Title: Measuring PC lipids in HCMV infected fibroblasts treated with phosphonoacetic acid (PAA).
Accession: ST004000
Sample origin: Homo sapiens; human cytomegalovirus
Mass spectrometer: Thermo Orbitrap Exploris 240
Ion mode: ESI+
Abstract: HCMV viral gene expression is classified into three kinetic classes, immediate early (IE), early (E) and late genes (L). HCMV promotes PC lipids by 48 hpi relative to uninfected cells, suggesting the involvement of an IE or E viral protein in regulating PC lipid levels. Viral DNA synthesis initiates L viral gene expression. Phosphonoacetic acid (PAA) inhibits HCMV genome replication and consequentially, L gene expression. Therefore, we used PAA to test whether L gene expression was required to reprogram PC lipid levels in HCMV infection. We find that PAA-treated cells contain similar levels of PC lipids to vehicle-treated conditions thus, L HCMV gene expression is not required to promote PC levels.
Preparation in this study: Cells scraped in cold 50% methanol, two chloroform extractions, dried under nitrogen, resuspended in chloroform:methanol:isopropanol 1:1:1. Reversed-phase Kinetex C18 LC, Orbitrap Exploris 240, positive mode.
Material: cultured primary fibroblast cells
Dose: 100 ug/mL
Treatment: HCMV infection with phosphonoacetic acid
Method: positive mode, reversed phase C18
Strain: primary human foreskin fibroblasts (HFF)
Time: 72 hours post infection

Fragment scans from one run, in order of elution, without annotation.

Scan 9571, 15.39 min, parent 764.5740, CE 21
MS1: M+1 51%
dominant (30-100%): m/z 102.1276	764.5739

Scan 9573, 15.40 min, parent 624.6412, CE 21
dominant (30-100%): m/z 88.1120	624.6329
intermediate (5-30%): m/z 74.9994	84.9872	96.9921	198.9115	203.1732	221.0848	225.0436	295.1023	341.3796	369.1224	513.2542	565.5648	569.3174

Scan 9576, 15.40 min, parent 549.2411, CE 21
dominant (30-100%): m/z 66.9156	73.8940	102.1277	104.0910	369.7481	411.1073	413.2657	508.2116

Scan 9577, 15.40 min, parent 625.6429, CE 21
dominant (30-100%): m/z 88.1121	513.2568	625.6393
intermediate (5-30%): m/z 89.1154	165.9735	197.1271	221.0840	239.0948	369.1224	499.8663	569.3146

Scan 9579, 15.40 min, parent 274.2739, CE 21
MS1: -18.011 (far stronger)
dominant (30-100%): m/z 274.2740
intermediate (5-30%): m/z 51.9028	83.9298	163.9308	207.1563	238.7824	262.8002

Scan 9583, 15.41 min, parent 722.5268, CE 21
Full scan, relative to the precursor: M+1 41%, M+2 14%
dominant (30-100%): m/z 663.4531	722.5268
intermediate (5-30%): m/z 495.2658	551.3276	607.3915
minor (0-5%): m/z 129.8953	203.0698	209.9099	214.0561	356.3922

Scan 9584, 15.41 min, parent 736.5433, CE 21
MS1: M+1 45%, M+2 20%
dominant (30-100%): m/z 736.5414
intermediate (5-30%): m/z 551.3262	607.3884	663.4510
minor (0-5%): m/z 105.0026	134.1282	364.7453	476.6566

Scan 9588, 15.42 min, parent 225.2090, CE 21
dominant (30-100%): m/z 100.1120	102.1277
intermediate (5-30%): m/z 88.1122

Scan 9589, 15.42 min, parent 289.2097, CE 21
dominant (30-100%): m/z 88.1121
intermediate (5-30%): m/z 53.9452	56.0652	57.9751	98.0858	149.9253

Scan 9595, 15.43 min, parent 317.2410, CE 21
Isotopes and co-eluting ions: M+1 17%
dominant (30-100%): m/z 102.1276
intermediate (5-30%): m/z 65.0873	123.8880	164.1203	299.2401

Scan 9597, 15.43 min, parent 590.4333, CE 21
dominant (30-100%): m/z 102.1277
intermediate (5-30%): m/z 131.9504	213.9488	227.2117	289.2656	393.0425	536.7973	590.4304

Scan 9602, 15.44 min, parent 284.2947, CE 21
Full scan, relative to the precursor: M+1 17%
dominant (30-100%): m/z 284.2945
minor (0-5%): m/z 284.0559

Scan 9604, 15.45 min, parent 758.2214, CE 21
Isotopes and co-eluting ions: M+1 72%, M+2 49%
dominant (30-100%): m/z 299.0617	758.2222
intermediate (5-30%): m/z 149.0452	221.0846	225.0431	239.0943	281.0504	341.0186	355.0698	359.0282	415.0372	429.0892	503.1070
minor (0-5%): m/z 109.1239	184.0735	222.1991	291.9999	380.2664	512.0389	548.2585	626.6165	666.2715

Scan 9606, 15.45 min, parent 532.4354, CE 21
dominant (30-100%): m/z 123.9407	142.1226
intermediate (5-30%): m/z 363.9023	500.1436	516.5707

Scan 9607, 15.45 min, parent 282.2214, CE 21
dominant (30-100%): m/z 282.2216
minor (0-5%): m/z 55.0573	214.0909	245.8067

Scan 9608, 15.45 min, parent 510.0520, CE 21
dominant (30-100%): m/z 57.0575	63.9214	78.0112	100.0792	141.1328	144.8193	154.9154	175.1972	372.7199

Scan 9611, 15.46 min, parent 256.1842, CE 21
dominant (30-100%): m/z 256.1841
minor (0-5%): m/z 125.1074	194.0094

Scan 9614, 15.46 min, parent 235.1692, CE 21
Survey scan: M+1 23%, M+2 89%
dominant (30-100%): m/z 235.1691
minor (0-5%): m/z 179.1070

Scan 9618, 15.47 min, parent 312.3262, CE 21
dominant (30-100%): m/z 312.3259
intermediate (5-30%): m/z 54.9460	86.8652	207.1853

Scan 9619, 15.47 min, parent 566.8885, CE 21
dominant (30-100%): m/z 99.0604	117.0829	158.9640	281.2946	282.2797	282.2983	283.2815	300.3097	310.3095	310.3306	311.3142	322.9663	328.3405	430.9144
intermediate (5-30%): m/z 200.8765

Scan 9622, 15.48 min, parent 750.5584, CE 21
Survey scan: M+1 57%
dominant (30-100%): m/z 88.1120	750.5579

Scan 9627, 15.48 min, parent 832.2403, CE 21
dominant (30-100%): m/z 355.0695	832.2388
intermediate (5-30%): m/z 130.0077	202.2065	221.0849	239.0947	254.1162	281.0510	299.0616	341.0184	359.0285	408.2602	415.0354	495.0190	526.8722

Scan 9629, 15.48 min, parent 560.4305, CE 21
dominant (30-100%): m/z 103.1092	109.0288	158.9642	170.1542	325.1808	340.0403

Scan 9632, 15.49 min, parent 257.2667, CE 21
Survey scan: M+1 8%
dominant (30-100%): m/z 257.2668
minor (0-5%): m/z 56.0538	61.0908	77.1078	195.0124	196.0052

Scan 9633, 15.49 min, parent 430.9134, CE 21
dominant (30-100%): m/z 158.9640
intermediate (5-30%): m/z 60.0808	64.9775	430.9134
minor (0-5%): m/z 98.9838	352.0901	402.3038	418.9308

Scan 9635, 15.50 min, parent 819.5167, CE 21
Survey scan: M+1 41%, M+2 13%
dominant (30-100%): m/z 112.9698	156.1385	156.1749	201.0710	505.4061

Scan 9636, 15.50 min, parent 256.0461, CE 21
dominant (30-100%): m/z 194.0092	256.0460
intermediate (5-30%): m/z 125.1073

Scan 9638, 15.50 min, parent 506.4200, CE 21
dominant (30-100%): m/z 60.9377	74.9979	116.1068	146.8641	285.7630	352.1083

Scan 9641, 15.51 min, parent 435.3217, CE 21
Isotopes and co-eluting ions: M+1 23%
dominant (30-100%): m/z 143.0674	156.9258	340.9639	347.1198	392.3928	432.0175	435.3237

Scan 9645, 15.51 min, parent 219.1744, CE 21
dominant (30-100%): m/z 219.1743
minor (0-5%): m/z 72.0215	82.9447	162.0527

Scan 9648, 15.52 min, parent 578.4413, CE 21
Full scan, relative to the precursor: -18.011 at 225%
dominant (30-100%): m/z 64.5307	75.0219	95.6512	107.1625	118.7030	118.8393	160.4177	202.0897	239.4065	299.5700

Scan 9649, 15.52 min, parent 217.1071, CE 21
dominant (30-100%): m/z 203.0850	217.1063
intermediate (5-30%): m/z 130.8878	155.0704	173.0811

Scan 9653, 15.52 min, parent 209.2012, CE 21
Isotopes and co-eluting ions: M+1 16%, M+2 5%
dominant (30-100%): m/z 209.2010
minor (0-5%): m/z 149.0232

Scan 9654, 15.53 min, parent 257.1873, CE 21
dominant (30-100%): m/z 257.1875
minor (0-5%): m/z 53.0421	93.0388	99.1302	195.0123	196.0056	209.1808

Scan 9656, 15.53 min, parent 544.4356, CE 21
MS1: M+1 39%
dominant (30-100%): m/z 98.0957	108.0850	126.0373	158.9643	227.0836	349.7485	463.4445

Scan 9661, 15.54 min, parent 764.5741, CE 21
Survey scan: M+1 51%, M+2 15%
dominant (30-100%): m/z 102.1277	764.5742

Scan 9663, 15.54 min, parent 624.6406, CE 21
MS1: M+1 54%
dominant (30-100%): m/z 565.5670	624.6362
intermediate (5-30%): m/z 221.0844	239.0952	282.2792	295.1030	332.7596	369.1209	448.3983	537.5344

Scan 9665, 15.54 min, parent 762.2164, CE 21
dominant (30-100%): m/z 184.0739	555.1097	762.2206
intermediate (5-30%): m/z 234.0163	273.2998	387.1165	525.2708	617.4774	629.4334	673.2340

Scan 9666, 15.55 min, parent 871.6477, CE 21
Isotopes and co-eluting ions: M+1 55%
dominant (30-100%): m/z 209.2013
intermediate (5-30%): m/z 125.9675	195.1710	256.2040	298.9612	561.1073	793.3877	795.7381

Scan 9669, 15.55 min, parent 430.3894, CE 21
dominant (30-100%): m/z 158.9640
intermediate (5-30%): m/z 60.0808	64.9774	430.3886
minor (0-5%): m/z 57.9260	88.0476	98.9843	208.9527	311.2956

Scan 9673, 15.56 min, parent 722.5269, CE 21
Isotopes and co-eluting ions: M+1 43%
dominant (30-100%): m/z 663.4532	722.5265
intermediate (5-30%): m/z 495.2663	551.3266	607.3915
minor (0-5%): m/z 272.8905	313.7068	320.3104	473.4635

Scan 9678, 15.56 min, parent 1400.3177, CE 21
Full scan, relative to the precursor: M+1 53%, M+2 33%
dominant (30-100%): m/z 203.0857
intermediate (5-30%): m/z 160.5102	331.5064	479.0914

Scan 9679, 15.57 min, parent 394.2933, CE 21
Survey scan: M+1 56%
dominant (30-100%): m/z 77.0579	103.9855	103.9968	109.9794	127.9082	138.8850	150.0270	151.0285	209.1177	394.2975

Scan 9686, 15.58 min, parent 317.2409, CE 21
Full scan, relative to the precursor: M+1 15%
dominant (30-100%): m/z 102.1277
intermediate (5-30%): m/z 60.9292	66.8825	221.8298

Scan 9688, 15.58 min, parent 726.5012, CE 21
dominant (30-100%): m/z 102.1276
intermediate (5-30%): m/z 177.1392	199.0740	213.1658	259.8914	263.9223	267.8096	311.2531	323.1828	324.9936	580.5102	726.5034

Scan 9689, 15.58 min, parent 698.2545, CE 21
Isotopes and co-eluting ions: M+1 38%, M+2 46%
dominant (30-100%): m/z 221.0849	239.0948	295.1037	369.1224	698.2541
intermediate (5-30%): m/z 86.9182	125.9603	225.0428	248.7557	299.0628	375.6796	591.7760

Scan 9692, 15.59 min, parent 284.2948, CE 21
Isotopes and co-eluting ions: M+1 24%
dominant (30-100%): m/z 284.2945
minor (0-5%): m/z 284.0556

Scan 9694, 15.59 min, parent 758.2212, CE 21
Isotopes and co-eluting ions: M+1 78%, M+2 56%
dominant (30-100%): m/z 758.2214
intermediate (5-30%): m/z 149.0451	221.0848	225.0428	239.0945	281.0508	299.0618	341.0181	355.0702	359.0279	415.0358	429.0874	503.1064
minor (0-5%): m/z 87.9371	90.9999	98.8746	344.9754	443.8438	545.1571

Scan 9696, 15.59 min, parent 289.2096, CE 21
dominant (30-100%): m/z 88.1121
intermediate (5-30%): m/z 58.4219	61.2138	66.5715	74.4549	76.0772	116.9227	120.8081	121.5483	180.4384	199.3025

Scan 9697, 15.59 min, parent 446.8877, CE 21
dominant (30-100%): m/z 149.0233	167.0340	174.9384
intermediate (5-30%): m/z 50.0644	101.8825	133.0930	158.8809	277.7898	324.3665

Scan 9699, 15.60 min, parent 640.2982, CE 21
dominant (30-100%): m/z 102.1277
intermediate (5-30%): m/z 103.1309	104.0766	188.1366	352.2797	564.5520	619.0240

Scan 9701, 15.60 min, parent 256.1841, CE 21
dominant (30-100%): m/z 256.1841
intermediate (5-30%): m/z 194.0093
minor (0-5%): m/z 88.0757	125.1072	174.1058

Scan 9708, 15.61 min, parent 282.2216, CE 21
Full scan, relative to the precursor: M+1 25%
dominant (30-100%): m/z 282.2216
minor (0-5%): m/z 153.9971	167.9147

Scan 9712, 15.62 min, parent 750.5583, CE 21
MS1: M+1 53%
dominant (30-100%): m/z 88.1120	750.5583

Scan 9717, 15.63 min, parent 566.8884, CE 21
dominant (30-100%): m/z 64.9775	158.9641	281.2956	282.2796	283.2830	299.3058	300.3090	309.3282	310.3103	310.3308	311.3138	327.3368	328.3391	430.9126
intermediate (5-30%): m/z 252.8445

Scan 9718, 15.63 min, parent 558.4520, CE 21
dominant (30-100%): m/z 76.0893	88.5888	91.6406	130.7549	160.6983	223.7763	296.6280	315.4293	475.3998

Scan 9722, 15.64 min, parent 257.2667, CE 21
dominant (30-100%): m/z 257.2668
minor (0-5%): m/z 79.9545	112.0764	155.9349	195.0129	196.0051	221.8426

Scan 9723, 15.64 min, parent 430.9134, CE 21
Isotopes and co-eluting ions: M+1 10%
dominant (30-100%): m/z 158.9640
intermediate (5-30%): m/z 60.0808	64.9774	430.9178
minor (0-5%): m/z 69.9728	78.9704	89.0984	98.9842	242.7718	261.8035	294.9394

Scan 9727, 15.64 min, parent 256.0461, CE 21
dominant (30-100%): m/z 194.0092	256.0461
intermediate (5-30%): m/z 125.1074

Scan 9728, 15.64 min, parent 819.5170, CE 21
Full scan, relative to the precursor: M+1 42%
dominant (30-100%): m/z 156.1749	374.0361	389.0447	429.2418	438.7668	566.0856	724.4061

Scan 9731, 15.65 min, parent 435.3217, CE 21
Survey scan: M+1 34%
dominant (30-100%): m/z 325.6966	435.3260
intermediate (5-30%): m/z 69.8789	69.8983	79.9315	103.8752	125.0947

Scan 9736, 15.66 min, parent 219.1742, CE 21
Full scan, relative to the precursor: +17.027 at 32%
dominant (30-100%): m/z 219.1743
minor (0-5%): m/z 126.0435	183.9851

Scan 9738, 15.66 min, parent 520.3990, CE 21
dominant (30-100%): m/z 114.1550	183.8401	261.1455
